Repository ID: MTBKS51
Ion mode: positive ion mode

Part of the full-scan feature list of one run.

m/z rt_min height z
142.966 18.50 5.9e1 -
182.982 18.50 5.2e1 -
258.894 18.50 4.6e1 -
128.956 18.54 6.4e1 1
145.937 18.56 4.3e1 -
246.869 18.64 4.1e1 -
143.966 18.65 6.6e1 -
143.964 18.66 4.9e1 -
145.935 18.66 4.6e1 -
130.972 18.73 6.3e1 -
186.964 18.73 3.8e1 -
146.943 18.75 6.0e1 -
139.968 18.79 4.2e1 -
145.938 18.84 5.5e1 -
143.964 18.90 5.7e1 -
128.955 19.13 4.8e1 -
146.943 19.24 5.9e1 -
145.940 19.33 5.3e1 -
128.958 19.33 3.9e1 -
146.946 19.43 4.6e1 -
